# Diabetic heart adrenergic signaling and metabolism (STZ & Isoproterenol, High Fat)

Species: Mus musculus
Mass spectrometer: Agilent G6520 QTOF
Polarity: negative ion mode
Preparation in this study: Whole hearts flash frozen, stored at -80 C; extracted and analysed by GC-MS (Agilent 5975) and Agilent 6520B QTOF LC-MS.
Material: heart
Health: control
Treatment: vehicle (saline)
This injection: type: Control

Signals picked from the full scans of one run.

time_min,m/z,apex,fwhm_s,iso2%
28.12,892.571,7.2e3,173,-
28.14,773.500,9.5e3,74,-
28.24,788.494,3.5e4,123,-
28.27,331.251,4.8e3,67,-
28.30,909.515,9.8e4,57,19
28.34,895.556,8.4e3,171,-
28.40,599.207,1.7e4,21,23
28.42,635.183,4.4e4,26,53
28.44,894.553,1.5e4,172,-
29.12,885.515,3.0e5,82,15
29.12,912.530,7.4e3,103,-
29.88,793.276,5.7e3,43,37
29.88,829.251,5.7e3,52,-
30.00,835.498,4.6e4,82,-
30.08,834.495,8.6e4,81,-
30.08,836.501,1.4e4,82,-
30.44,738.476,7.2e3,86,-
30.73,747.485,4.0e4,93,-
30.82,746.483,8.3e4,88,-
30.87,765.496,6.9e3,85,-
30.96,764.492,1.3e4,91,-
31.14,714.479,7.7e3,49,-
31.19,863.522,5.7e3,94,-
31.26,772.498,4.9e4,63,-
31.27,861.516,3.2e4,97,-
31.29,794.521,1.0e4,144,-
31.31,773.501,2.5e4,66,-
31.39,795.524,5.1e3,141,-
31.40,821.539,6.2e3,187,-
31.50,740.493,7.9e3,44,-
31.54,818.556,5.5e3,139,-
31.59,776.498,1.4e4,45,-
31.62,820.536,1.2e4,181,-
31.75,722.483,1.2e4,44,-
31.80,869.553,4.7e3,284,-
31.84,868.567,8.9e3,118,-
31.84,723.483,7.1e3,50,-
31.85,748.494,2.0e4,117,-
31.95,750.500,4.5e3,72,-
31.97,871.555,9.2e3,101,-
32.03,870.553,1.7e4,100,-
32.08,775.516,8.4e3,122,-
32.43,844.553,1.2e4,103,-
32.43,760.496,5.4e3,76,-
32.50,847.554,9.3e3,71,-
32.55,888.533,1.7e4,72,-
32.57,822.531,4.7e3,82,-
32.58,846.551,1.9e4,74,-
32.60,887.530,3.3e4,72,-
32.60,725.485,4.6e3,73,-
32.62,889.536,5.4e3,73,-
32.85,811.500,5.9e3,93,-
33.03,628.517,4.7e3,135,-
33.05,810.496,1.2e4,93,-
33.15,899.530,5.4e3,76,-
